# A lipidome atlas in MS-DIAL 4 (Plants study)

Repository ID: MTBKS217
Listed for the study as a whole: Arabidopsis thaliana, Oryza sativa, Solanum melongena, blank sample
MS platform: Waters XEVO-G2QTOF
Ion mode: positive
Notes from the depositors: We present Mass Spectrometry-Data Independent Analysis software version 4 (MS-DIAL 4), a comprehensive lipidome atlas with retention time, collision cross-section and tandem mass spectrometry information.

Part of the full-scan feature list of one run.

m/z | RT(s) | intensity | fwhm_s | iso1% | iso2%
241.2051 | 650 | 3.6e2 | 2 | - | -
1000.9318 | 650 | 4.5e2 | 2 | - | -
969.9222 | 650 | 4.2e2 | 2 | - | -
102.0928 | 650 | 2.9e2 | 7 | - | -
905.8910 | 650 | 2.8e2 | 4 | - | -
965.9002 | 650 | 2.8e2 | 6 | - | -
338.3426 | 651 | 1.1e3 | 1 | - | -
1129.0572 | 651 | 7.7e2 | 6 | - | -
956.8966 | 651 | 7.6e2 | 2 | - | -
371.3112 | 651 | 7.1e2 | 4 | - | -
450.3488 | 651 | 5.8e2 | 3 | - | -
1031.7372 | 651 | 4.7e2 | 1 | - | -
1218.9288 | 651 | 4.4e2 | 3 | - | -
770.7630 | 651 | 2.7e2 | 4 | - | -
279.1612 | 651 | 1.3e3 | 5 | - | -
990.9317 | 651 | 7.1e2 | 4 | - | -
121.1251 | 651 | 6.6e2 | 5 | - | -
874.8438 | 651 | 3.0e2 | 5 | - | -
864.8511 | 651 | 2.1e3 | 5 | 57 | 27
125.1067 | 651 | 6.8e2 | 3 | - | -
720.7484 | 651 | 4.3e2 | 6 | - | -
1209.0552 | 651 | 3.0e2 | 3 | - | -
865.8393 | 652 | 1.5e3 | 5 | 38 | -
427.3760 | 652 | 1.3e3 | 6 | - | -
228.1962 | 652 | 5.9e2 | 6 | - | -
720.7611 | 652 | 4.7e2 | 5 | - | -
770.7850 | 652 | 3.5e2 | 3 | - | -
964.8913 | 652 | 3.2e2 | 3 | - | -
964.9303 | 652 | 3.1e2 | 5 | - | -
1127.0595 | 652 | 1.9e3 | 4 | 82 | -
945.8314 | 652 | 6.3e2 | 3 | - | -
979.8721 | 652 | 4.5e2 | 5 | - | -
142.1213 | 652 | 2.8e2 | 3 | - | -
981.9092 | 653 | 2.0e3 | 6 | 91 | -
962.9079 | 653 | 1.1e3 | 6 | 67 | -
990.9168 | 653 | 9.8e2 | 6 | - | -
946.8483 | 653 | 7.6e2 | 4 | - | -
945.8484 | 653 | 5.0e2 | 4 | - | -
1057.9737 | 653 | 3.7e2 | 3 | - | -
393.2950 | 653 | 3.4e2 | 5 | - | -
